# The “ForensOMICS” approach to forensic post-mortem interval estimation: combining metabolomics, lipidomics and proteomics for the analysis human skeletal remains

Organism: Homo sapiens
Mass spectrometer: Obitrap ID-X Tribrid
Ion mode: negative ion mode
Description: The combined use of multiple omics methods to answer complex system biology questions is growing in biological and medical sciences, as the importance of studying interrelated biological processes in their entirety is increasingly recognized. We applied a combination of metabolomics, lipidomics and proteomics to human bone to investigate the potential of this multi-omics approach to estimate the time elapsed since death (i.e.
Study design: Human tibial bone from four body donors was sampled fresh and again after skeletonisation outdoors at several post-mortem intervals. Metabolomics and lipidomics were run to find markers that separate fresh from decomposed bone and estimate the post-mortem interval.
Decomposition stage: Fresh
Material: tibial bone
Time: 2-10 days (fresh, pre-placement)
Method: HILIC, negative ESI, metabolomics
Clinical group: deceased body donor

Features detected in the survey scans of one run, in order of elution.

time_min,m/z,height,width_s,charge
7.04,1016.740,5.4e4,10,-
7.04,649.371,5.0e4,31,-
7.04,943.605,4.6e4,5,-
7.04,1139.905,4.5e4,3,-
7.05,681.529,1.9e5,5,1
7.05,826.610,1.1e5,29,-
7.05,809.574,1.0e5,6,-
7.05,905.628,7.7e4,12,-
7.06,841.636,6.3e4,20,-
7.07,829.616,1.1e5,8,-
7.07,881.671,4.2e4,5,-
7.07,831.596,4.1e4,4,-
7.08,865.669,6.0e4,4,-
7.08,607.511,5.5e4,4,-
7.08,811.589,5.0e4,13,-
7.08,561.302,4.7e4,22,-
7.08,736.547,4.6e4,7,-
7.09,848.590,4.6e4,8,-
7.09,935.571,4.4e4,3,-
7.10,861.603,1.3e5,16,-
7.10,1011.702,1.2e5,20,1
7.10,623.498,8.1e4,4,-
7.10,573.482,7.4e4,5,-
7.10,839.620,7.4e4,8,1
7.10,906.631,6.1e4,13,-
7.10,931.643,6.1e4,12,1
7.10,1009.578,4.2e4,4,-
7.11,931.685,2.0e5,6,1
7.11,867.652,2.0e5,8,1
7.11,901.636,1.8e5,6,1
7.11,378.916,1.8e5,33,-
7.11,556.492,1.7e5,5,1
7.11,883.643,1.4e5,8,1
7.11,606.508,1.3e5,7,-
7.11,788.541,1.3e5,11,-
7.11,929.673,1.2e5,7,-
7.11,546.464,1.2e5,5,1
7.11,1033.751,1.1e5,9,-
7.11,421.297,1.0e5,21,-
7.11,841.592,1.0e5,6,-
7.11,1047.728,9.2e4,9,1
7.11,1017.679,8.7e4,11,-
7.11,973.733,8.3e4,8,-
7.11,1096.695,8.2e4,6,1
7.11,596.480,8.1e4,6,-
7.11,830.619,6.9e4,9,-
7.11,1077.738,5.8e4,8,-
7.11,943.664,5.0e4,5,-
7.11,559.306,4.4e4,48,-
7.11,1137.891,4.1e4,4,-
7.11,914.685,3.9e4,6,-
7.12,1022.716,2.1e5,16,-
7.12,969.680,1.8e5,6,1
7.12,692.537,1.8e5,8,-
7.12,1031.735,1.6e5,10,-
7.12,842.596,1.3e5,7,1
7.12,1055.747,9.4e4,7,-
7.12,716.529,6.2e4,6,1
7.12,534.282,5.9e4,8,-
7.12,869.619,5.3e4,8,-
7.12,924.638,4.2e4,10,-
7.13,865.637,1.9e5,8,-
7.13,1014.706,1.3e5,6,-
7.13,745.560,1.1e5,8,-
7.13,384.933,7.1e4,31,-
7.13,994.684,6.8e4,8,-
7.13,431.190,6.3e4,10,-
7.13,440.887,6.2e4,26,-
7.13,1019.739,5.7e4,13,1
7.14,379.277,1.8e5,8,-
7.14,761.516,1.3e5,5,1
7.14,775.532,1.1e5,5,1
7.14,835.588,8.5e4,9,1
7.14,967.687,8.5e4,7,1
7.14,616.505,8.4e4,5,-
7.14,1043.697,8.2e4,13,-
7.14,955.606,7.7e4,6,1
7.14,411.268,7.2e4,8,-
7.14,1035.764,6.9e4,5,1
7.14,1042.736,6.4e4,4,1
7.14,725.555,5.6e4,10,-
7.14,683.504,5.2e4,6,-
7.14,682.507,5.0e4,5,-
7.14,377.299,4.6e4,18,-
7.14,1037.705,4.6e4,12,1
7.14,877.590,4.3e4,6,-
7.14,737.552,4.2e4,7,-
7.14,445.219,4.1e4,5,-
7.14,853.588,4.0e4,8,-
7.14,404.289,4.0e4,47,-
7.15,455.248,1.4e5,7,1
7.15,907.686,1.4e5,8,1
7.15,753.547,1.2e5,11,-
7.15,1015.739,1.1e5,19,-
7.15,812.580,1.0e5,6,-
7.15,868.613,1.0e5,8,-
7.15,746.570,9.6e4,6,-
7.15,1056.751,9.6e4,8,1
7.15,626.534,9.3e4,5,1
7.15,689.511,9.2e4,5,-
7.15,878.595,7.1e4,6,-
7.15,681.505,6.7e4,8,-
7.15,739.534,6.1e4,16,-
7.15,1034.754,5.8e4,21,-
7.15,1028.701,5.7e4,15,-
7.15,897.616,4.9e4,6,1
7.16,569.334,1.8e5,69,-
7.16,544.311,1.8e5,9,1
7.16,1017.724,1.7e5,6,1
7.16,508.347,1.7e5,54,1
7.16,1016.722,1.6e5,6,-
7.16,881.629,1.5e5,12,1
7.16,1032.737,1.3e5,9,-
7.16,866.640,1.2e5,7,-
7.16,446.904,1.2e5,30,-
7.16,875.658,1.1e5,8,1
7.16,991.693,1.1e5,3,-
7.16,855.611,1.0e5,7,1
7.16,754.550,9.5e4,7,-
7.16,1013.741,8.7e4,3,1
7.16,762.562,7.7e4,7,-
7.16,1012.708,7.4e4,18,-
7.16,796.596,7.3e4,8,-
7.16,600.514,6.9e4,12,-
7.16,993.705,6.8e4,10,-
7.16,1009.694,6.3e4,21,1
7.16,1151.905,6.1e4,6,1
7.16,879.610,6.1e4,12,-
7.16,582.878,5.9e4,8,-
7.16,438.287,5.6e4,15,-
7.16,837.604,5.3e4,13,-
7.16,827.613,4.7e4,6,-
7.16,885.603,4.5e4,4,-
7.16,949.588,4.4e4,5,-
7.17,801.548,9.4e4,8,-
7.17,904.613,6.2e4,8,-
7.17,617.508,5.7e4,5,-
7.17,590.490,5.2e4,4,-
7.17,741.513,4.3e4,4,-
7.17,869.664,4.2e4,7,-
7.17,1108.750,4.0e4,6,-
7.18,1067.717,5.5e4,17,-
7.18,781.573,4.5e4,12,-
7.19,818.620,1.8e5,7,-
7.19,786.562,1.4e5,5,1
7.19,570.337,7.7e4,66,-
7.19,514.891,6.9e4,16,-
7.19,668.516,5.9e4,5,-
7.20,452.921,7.7e4,17,-
7.20,976.755,6.0e4,8,-
7.20,981.623,5.2e4,6,-
7.20,797.592,4.7e4,14,-
7.21,822.612,7.8e4,5,-
7.21,838.601,4.4e4,7,-
7.21,508.874,4.4e4,33,-
7.22,913.635,2.2e5,6,1
7.22,843.632,1.8e5,6,1
7.22,932.716,1.2e5,4,-
7.22,675.388,8.3e4,16,-
7.22,511.174,6.4e4,30,-
7.22,591.461,5.9e4,6,-
7.22,930.701,5.6e4,6,-
7.22,650.367,5.2e4,54,-
7.22,854.593,4.7e4,9,-
7.22,751.571,4.6e4,7,-
7.23,445.258,1.4e5,17,1
7.23,892.655,1.1e5,25,-
7.23,1029.681,9.4e4,15,1
7.23,1068.721,4.9e4,12,-
7.24,975.751,9.5e4,8,-
7.24,753.585,6.5e4,7,1
7.24,644.379,5.5e4,110,-
7.24,697.408,5.2e4,16,-
7.24,491.248,4.4e4,10,-
7.25,767.528,5.4e4,6,1
7.25,477.342,4.3e4,21,-
7.25,636.479,1.6e5,5,1
7.25,781.545,5.1e4,5,-
7.26,489.393,2.3e5,7,1
7.26,607.504,1.2e5,5,1
7.26,772.374,7.3e4,14,-
7.26,495.476,7.0e4,5,-
7.26,773.375,6.0e4,9,1
7.26,730.328,5.4e4,11,1
7.26,482.331,5.1e4,55,-
7.26,680.475,4.9e4,2,-
7.26,676.390,4.0e4,16,-
7.26,601.375,4.0e4,20,-
7.27,683.544,2.3e5,8,1
7.27,761.516,1.1e5,5,-
7.27,862.606,8.0e4,8,-
7.27,519.388,6.5e4,19,-
7.27,662.501,4.1e4,4,-
7.28,777.586,2.3e5,6,1
7.28,863.618,7.6e4,8,-
7.28,958.723,7.3e4,7,-
7.29,615.493,1.3e5,6,1
7.29,552.497,4.9e4,6,-
7.30,875.618,1.4e5,7,1
7.30,1024.771,1.1e5,17,-
7.30,666.490,7.7e4,5,-
7.30,741.549,7.4e4,6,1
7.30,727.387,4.3e4,11,-
7.30,1059.727,4.1e4,4,-
7.30,1101.691,4.0e4,11,-
7.30,637.513,4.0e4,3,-
7.31,712.480,1.3e5,6,1
7.31,994.685,4.2e4,8,-
7.32,763.597,2.0e5,5,1
7.33,803.601,2.0e5,6,-
7.34,901.635,1.1e5,5,1
7.34,787.531,8.3e4,4,-
7.35,1023.767,2.0e5,20,-
7.35,891.652,1.8e5,30,-
7.35,439.281,3.9e4,13,-
7.36,594.508,1.2e5,6,1
7.36,915.690,1.2e5,15,1
7.36,814.594,1.0e5,5,1
7.36,1055.697,1.0e5,9,1
7.36,887.659,8.2e4,8,1
7.36,783.560,6.3e4,7,1
7.36,840.625,5.0e4,3,-
7.36,932.687,4.8e4,7,-
7.36,1151.903,4.1e4,6,1
7.37,934.648,1.4e5,5,-
7.37,768.568,1.4e5,8,1
7.37,1027.756,1.3e5,27,-
7.37,855.610,5.3e4,9,-
7.37,1017.755,5.3e4,14,-
7.37,406.269,4.9e4,25,-
7.37,866.591,4.8e4,9,-
7.37,904.693,4.4e4,7,-
7.37,1167.915,4.3e4,7,-
7.37,359.260,3.9e4,5,-
7.38,789.545,1.2e5,6,1
7.38,777.546,8.6e4,5,-
7.38,982.517,5.1e4,4,-
7.38,836.514,4.2e4,5,-
7.39,908.514,1.1e5,5,1
7.39,914.680,5.7e4,11,-
7.39,955.605,5.6e4,5,-
7.39,582.507,5.4e4,17,-
7.39,949.589,4.7e4,3,-
7.40,914.531,1.6e5,6,1
7.40,559.344,1.3e5,30,-
7.40,768.529,1.2e5,6,1
7.40,857.645,8.7e4,18,-
7.40,547.507,8.6e4,7,1
7.40,1028.761,8.4e4,13,-
7.40,976.501,5.7e4,5,-
7.40,463.326,5.6e4,33,-
7.40,830.522,4.2e4,7,-
7.40,879.612,3.9e4,7,-
7.40,809.574,1.6e5,6,1
7.40,865.586,8.4e4,7,-
7.40,856.614,4.6e4,5,-
7.40,825.643,3.9e4,19,-
7.41,978.727,1.1e5,20,-
7.41,530.368,1.1e5,159,1
7.41,755.528,8.2e4,5,1
7.41,958.708,7.6e4,7,-
7.41,750.585,5.6e4,10,-
7.41,807.558,4.9e4,8,-
7.41,370.159,4.1e4,20,-
7.41,517.298,4.0e4,20,-
7.42,913.634,1.6e5,7,1
7.42,828.563,4.5e4,6,-
7.43,815.562,1.1e5,7,1
7.43,981.622,4.7e4,5,-
7.44,837.641,1.9e5,7,1
7.44,715.569,1.9e5,6,1
7.44,1051.719,5.3e4,33,-
7.44,889.577,4.7e4,5,-
7.45,911.568,2.4e5,6,1
7.45,1049.782,2.2e5,23,-
7.45,765.568,2.0e5,6,1
7.45,917.666,1.9e5,24,-
7.45,1011.763,1.8e5,16,1
7.45,688.390,1.5e5,115,-
7.45,905.550,1.5e5,6,1
7.45,827.558,8.6e4,5,-
7.45,973.538,8.3e4,6,1
7.45,932.716,7.0e4,6,-
7.45,862.530,6.8e4,7,-
7.45,1002.516,6.6e4,7,1
7.45,767.528,6.4e4,5,-
7.45,979.555,6.2e4,6,-
7.45,833.552,6.2e4,6,-
7.45,931.644,5.3e4,13,-
7.45,1067.848,4.4e4,5,1
7.45,773.553,4.4e4,7,-
7.46,794.544,1.9e5,7,1
7.46,1001.682,4.9e4,12,-
7.47,940.546,2.1e5,6,1
7.47,859.662,1.5e5,6,1
7.47,934.529,1.5e5,6,1
7.47,856.535,6.9e4,7,1
7.47,618.351,4.5e4,10,-
7.47,1070.503,4.1e4,4,-
7.47,536.197,4.0e4,21,-
7.48,934.704,1.9e5,20,-
7.48,1008.533,7.3e4,5,1
7.48,918.551,5.9e4,6,-
7.48,890.678,3.9e4,3,-
7.49,863.657,2.3e5,7,1
7.49,951.698,1.5e5,10,1
7.49,958.724,9.0e4,7,-
7.49,847.589,6.6e4,9,1
7.49,769.616,4.3e4,5,-
7.49,727.534,4.2e4,5,-
7.50,560.347,5.4e4,32,-
7.50,839.618,4.7e4,8,-
7.50,1021.753,4.2e4,3,1
7.50,892.692,4.2e4,6,-
7.51,1050.785,1.5e5,23,-
7.51,473.398,1.3e5,3,-
7.52,960.674,4.9e4,13,-
7.52,880.614,4.4e4,10,-
7.53,871.662,9.8e4,13,-
7.53,799.606,9.6e4,8,1
7.53,687.430,4.1e4,25,-
7.53,514.891,4.0e4,4,-
7.54,889.636,2.3e5,7,1
7.54,777.545,1.8e5,5,-
7.54,895.610,6.7e4,6,-
7.54,545.313,4.4e4,16,-
7.55,809.605,2.2e5,13,-
7.55,917.705,2.1e5,10,1
7.55,808.562,1.5e5,11,-
7.55,783.553,7.3e4,9,-
7.55,726.384,6.1e4,33,1
7.55,650.366,5.8e4,11,-
7.55,1153.906,5.4e4,7,-
7.55,822.610,4.7e4,10,-
7.55,1009.686,4.6e4,7,-
7.55,845.533,4.1e4,4,-
7.55,903.650,4.1e4,10,-
7.56,795.632,2.0e5,8,1
7.56,648.368,9.3e4,10,-
7.56,852.662,8.7e4,10,-
7.56,929.704,7.5e4,10,-
7.56,1039.816,7.1e4,4,1
7.56,902.641,4.0e4,7,-
7.57,1003.741,1.3e5,16,-
7.57,873.606,1.3e5,16,-
7.57,869.596,1.3e5,6,1
7.57,369.239,1.0e5,13,-
7.57,843.517,8.4e4,5,1
7.57,1034.711,8.1e4,6,1
7.57,600.501,7.4e4,3,-
7.57,951.667,7.2e4,6,1
7.57,743.521,7.2e4,4,1
7.57,814.625,6.4e4,4,-
7.57,837.500,6.2e4,3,-
7.57,509.349,4.9e4,12,-
7.57,1071.729,4.8e4,7,-
7.57,850.605,4.6e4,10,-
7.57,877.597,4.4e4,5,-
7.57,605.334,4.3e4,5,-
7.57,559.306,4.2e4,12,-
7.57,720.408,4.2e4,34,-
7.57,947.643,4.0e4,11,-
7.58,1033.788,8.8e4,14,-
7.59,871.549,1.8e5,6,-
7.59,810.611,6.8e4,15,-
7.59,1002.685,5.5e4,8,-
7.59,570.507,4.8e4,4,-
7.59,824.627,4.7e4,10,-
7.59,1061.741,4.4e4,4,-
7.59,908.690,4.4e4,7,-
7.60,1004.745,1.2e5,15,-
7.60,793.540,8.6e4,6,-
7.60,841.576,7.5e4,7,-
7.60,1089.239,6.3e4,4,1
7.60,939.535,5.8e4,5,-
7.60,1139.887,5.1e4,5,1
7.60,575.479,4.8e4,2,-
7.61,916.655,1.9e5,8,-
7.61,771.551,1.6e5,6,1
7.61,851.658,1.5e5,25,-
7.61,944.684,1.4e5,10,-
7.61,865.531,1.4e5,6,1
7.61,1067.848,1.2e5,5,1
7.61,819.595,1.0e5,5,1
7.61,799.568,8.1e4,8,-
7.61,930.707,7.1e4,13,-
7.61,933.519,7.0e4,5,-
7.61,695.544,6.1e4,5,-
7.61,1117.258,5.7e4,3,1
7.61,1034.792,5.6e4,24,-
7.61,483.326,5.5e4,11,-
7.61,606.321,5.4e4,13,-
7.61,1018.757,4.8e4,3,-
7.61,881.669,4.1e4,19,-
7.62,995.767,2.1e5,15,1
7.62,1181.933,1.2e5,6,1
7.62,757.563,8.4e4,12,1
7.62,863.517,7.6e4,6,-
7.62,716.521,6.3e4,5,-
7.62,862.607,5.8e4,6,-
